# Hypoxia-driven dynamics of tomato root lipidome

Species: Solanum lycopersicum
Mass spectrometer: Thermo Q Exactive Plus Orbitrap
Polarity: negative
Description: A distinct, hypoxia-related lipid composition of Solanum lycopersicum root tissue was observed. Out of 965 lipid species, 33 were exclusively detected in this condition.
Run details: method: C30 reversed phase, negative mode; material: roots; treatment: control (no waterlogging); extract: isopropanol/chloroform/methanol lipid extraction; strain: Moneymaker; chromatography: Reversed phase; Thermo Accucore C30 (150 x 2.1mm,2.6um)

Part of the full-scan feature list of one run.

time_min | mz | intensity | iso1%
7.65 | 274.8959 | 7.9e4 | -
7.65 | 514.3831 | 5.5e4 | -
7.71 | 144.9165 | 9.2e4 | -
7.74 | 482.3642 | 6.5e4 | -
7.76 | 341.2699 | 7.4e4 | -
7.76 | 613.4325 | 6.0e4 | 40
7.79 | 144.9796 | 7.8e4 | -
7.79 | 485.3486 | 5.4e4 | -
7.81 | 100.9245 | 4.2e5 | -
7.81 | 513.3795 | 1.7e5 | -
7.81 | 115.9607 | 1.3e5 | -
7.81 | 150.0009 | 5.6e4 | -
7.84 | 561.3798 | 1.8e5 | 37
7.84 | 605.4063 | 1.1e5 | -
7.87 | 641.4275 | 2.5e5 | 30
7.87 | 642.3472 | 1.1e5 | -
7.87 | 144.8655 | 8.7e4 | -
7.89 | 596.3572 | 8.8e4 | 24
7.97 | 144.9176 | 7.4e4 | -
8.00 | 115.9236 | 1.4e5 | -
8.00 | 213.9182 | 6.2e4 | -
8.03 | 100.9245 | 4.2e5 | -
8.03 | 173.9253 | 2.5e5 | -
8.05 | 611.4153 | 5.9e4 | -
8.05 | 324.7948 | 5.4e4 | -
8.08 | 746.4984 | 8.0e4 | -
8.11 | 113.0235 | 2.2e5 | -
8.11 | 115.9595 | 1.4e5 | -
8.11 | 144.9282 | 7.5e4 | -
8.11 | 158.8921 | 6.5e4 | -
8.13 | 158.9812 | 9.7e4 | -
8.16 | 100.9245 | 4.5e5 | -
8.16 | 610.4096 | 7.1e4 | -
8.16 | 116.8870 | 6.1e4 | -
8.19 | 627.4477 | 1.3e5 | 42
8.21 | 113.0231 | 2.4e5 | -
8.21 | 112.9977 | 7.6e4 | -
8.24 | 605.4062 | 3.4e5 | 30
8.24 | 115.9150 | 1.4e5 | -
8.27 | 499.3644 | 9.9e4 | -
8.27 | 144.9162 | 8.9e4 | -
8.29 | 115.9599 | 1.5e5 | -
8.29 | 159.0396 | 9.1e4 | -
8.29 | 423.3273 | 9.1e4 | 34
8.29 | 144.9788 | 8.1e4 | -
8.35 | 527.3955 | 1.1e5 | -
8.35 | 707.4049 | 8.4e4 | -
8.37 | 580.3623 | 2.8e5 | 32
8.37 | 115.9151 | 1.4e5 | -
8.37 | 144.9164 | 9.4e4 | -
8.37 | 449.3640 | 6.2e4 | -
8.40 | 214.9089 | 6.7e4 | -
8.40 | 144.9176 | 6.4e4 | -
8.42 | 100.9245 | 4.2e5 | -
8.42 | 522.3565 | 3.2e5 | 28
8.42 | 176.9124 | 1.3e5 | -
8.42 | 858.5504 | 5.5e4 | -
8.45 | 832.5358 | 9.2e4 | -
8.45 | 112.9895 | 7.2e4 | -
8.45 | 203.8831 | 6.2e4 | -
8.48 | 113.0235 | 2.1e5 | -
8.48 | 734.4767 | 1.0e5 | 56
8.48 | 923.5059 | 7.9e4 | -
8.48 | 842.5546 | 7.1e4 | -
8.48 | 625.4325 | 6.8e4 | 42
8.50 | 112.9448 | 1.5e5 | -
8.50 | 840.5399 | 1.2e5 | 60
8.50 | 112.9977 | 6.1e4 | -
8.53 | 744.4825 | 1.5e5 | 37
8.53 | 158.9814 | 8.4e4 | -
8.53 | 144.8670 | 5.6e4 | -
8.58 | 147.9201 | 2.5e5 | -
8.61 | 641.4638 | 2.7e5 | 31
8.61 | 113.0231 | 2.2e5 | -
8.61 | 327.2908 | 1.4e5 | 36
8.61 | 729.1785 | 6.6e4 | 62
8.64 | 112.9801 | 1.5e5 | -
8.64 | 115.9150 | 1.2e5 | -
8.64 | 695.4744 | 8.7e4 | -
8.64 | 754.5026 | 6.0e4 | 75
8.66 | 513.3798 | 2.0e5 | 38
8.66 | 116.9237 | 8.0e4 | -
8.72 | 461.3639 | 6.7e4 | 41
8.74 | 113.0235 | 2.4e5 | -
8.74 | 115.9247 | 9.8e4 | -
8.77 | 322.7978 | 7.2e4 | -
8.80 | 399.3481 | 1.2e5 | -
8.80 | 752.4876 | 8.6e4 | 43
8.82 | 100.9245 | 3.7e5 | -
8.82 | 158.8920 | 7.1e4 | -
8.85 | 159.0385 | 1.0e5 | -
8.88 | 226.9781 | 4.4e5 | 6
8.88 | 639.4482 | 1.0e5 | 37
8.88 | 144.8650 | 7.6e4 | -
8.88 | 320.8606 | 5.6e4 | -
8.90 | 112.9805 | 1.7e5 | -
8.90 | 115.9151 | 1.5e5 | -
8.90 | 115.8795 | 1.4e5 | -
8.90 | 280.8983 | 1.2e5 | -
8.90 | 158.9083 | 1.1e5 | -
8.90 | 160.9901 | 9.9e4 | -
8.90 | 189.8882 | 8.0e4 | -
8.90 | 112.9896 | 7.7e4 | -
8.90 | 332.8554 | 6.1e4 | -
8.90 | 334.8237 | 6.0e4 | -
8.90 | 162.9302 | 6.0e4 | -
8.90 | 294.9506 | 5.4e4 | -
8.93 | 100.9245 | 4.3e5 | -
8.93 | 248.9603 | 2.4e5 | -
8.93 | 118.9351 | 1.8e5 | -
8.93 | 542.1646 | 1.3e5 | -
8.93 | 115.9606 | 1.1e5 | -
8.93 | 407.1688 | 1.1e5 | -
8.93 | 158.9103 | 1.0e5 | -
8.93 | 330.8571 | 9.1e4 | -
8.93 | 116.9238 | 8.6e4 | -
8.93 | 116.8870 | 7.2e4 | -
8.93 | 144.8668 | 7.0e4 | -
8.93 | 338.8578 | 6.9e4 | -
8.93 | 193.8542 | 5.8e4 | -
8.93 | 116.9683 | 5.7e4 | -
8.93 | 212.8490 | 5.7e4 | -
8.93 | 173.8682 | 5.4e4 | -
8.96 | 527.3954 | 4.8e5 | 30
8.96 | 118.9255 | 3.8e5 | -
8.96 | 184.8890 | 1.5e5 | -
8.96 | 115.9155 | 1.1e5 | -
8.96 | 399.1848 | 1.0e5 | -
8.96 | 329.2699 | 9.7e4 | -
8.96 | 186.8873 | 9.0e4 | -
8.96 | 192.8897 | 8.7e4 | -
8.96 | 144.9794 | 7.4e4 | -
8.96 | 144.9283 | 7.4e4 | -
8.96 | 115.9405 | 7.1e4 | -
8.96 | 381.1952 | 6.8e4 | -
8.98 | 220.8771 | 4.2e5 | -
8.98 | 130.9278 | 4.2e5 | -
8.98 | 216.8791 | 3.8e5 | -
8.98 | 219.8782 | 3.7e5 | -
8.98 | 643.1787 | 2.5e5 | 45
8.98 | 190.8876 | 2.5e5 | -
8.98 | 224.8799 | 2.5e5 | -
8.98 | 218.8775 | 2.4e5 | -
8.98 | 221.8784 | 2.4e5 | -
8.98 | 160.9174 | 2.4e5 | -
8.98 | 593.4062 | 2.2e5 | 33
8.98 | 283.2643 | 2.1e5 | 19
8.98 | 117.9238 | 2.1e5 | -
8.98 | 188.8869 | 1.7e5 | -
8.98 | 187.8881 | 1.7e5 | -
8.98 | 158.9675 | 1.6e5 | -
8.98 | 115.9595 | 1.6e5 | -
8.98 | 159.0399 | 1.5e5 | -
8.98 | 597.1888 | 1.5e5 | -
8.98 | 115.9237 | 1.5e5 | -
8.98 | 158.9814 | 1.5e5 | -
8.98 | 115.9233 | 1.2e5 | -
8.98 | 144.9587 | 9.7e4 | -
8.98 | 170.8324 | 9.3e4 | -
8.98 | 954.5505 | 7.9e4 | -
8.98 | 953.5483 | 7.8e4 | -
8.98 | 100.9447 | 7.6e4 | -
8.98 | 161.8930 | 7.5e4 | -
8.98 | 150.8884 | 6.2e4 | -
8.98 | 193.0863 | 5.8e4 | -
8.98 | 172.8294 | 5.7e4 | -
8.98 | 157.9834 | 5.6e4 | -
9.04 | 684.4781 | 6.7e4 | -
9.04 | 394.2751 | 5.9e4 | -
9.04 | 174.0844 | 5.9e4 | -
9.04 | 319.8728 | 5.7e4 | -
9.04 | 655.4792 | 5.4e4 | -
9.12 | 619.4217 | 4.2e5 | 39
9.12 | 112.9802 | 1.8e5 | -
9.12 | 683.4740 | 1.7e5 | -
9.12 | 655.4429 | 6.0e4 | 34
9.17 | 624.4249 | 4.1e5 | 37
9.20 | 399.3482 | 9.6e4 | -
9.20 | 820.5139 | 5.6e4 | -
9.22 | 127.0388 | 1.2e5 | -
9.25 | 117.9177 | 4.5e5 | -
9.25 | 837.4832 | 4.5e5 | 47
9.25 | 158.8922 | 8.1e4 | -
9.28 | 173.9253 | 1.8e5 | -
9.28 | 156.8938 | 1.2e5 | -
9.28 | 334.8548 | 9.3e4 | -
9.28 | 164.8945 | 7.7e4 | -
9.28 | 335.8561 | 7.2e4 | -
9.30 | 853.4876 | 5.4e5 | 45
9.30 | 303.8986 | 3.1e5 | 28
9.30 | 336.8558 | 1.4e5 | -
9.30 | 333.8560 | 1.0e5 | -
9.30 | 653.4638 | 9.4e4 | 50
9.33 | 199.8504 | 3.1e5 | -
9.33 | 160.8917 | 1.3e5 | -
9.33 | 322.7978 | 6.0e4 | -
9.36 | 594.3782 | 1.2e5 | 36
9.36 | 176.9125 | 8.1e4 | -
9.36 | 314.8610 | 5.4e4 | -
9.38 | 112.9804 | 1.6e5 | -
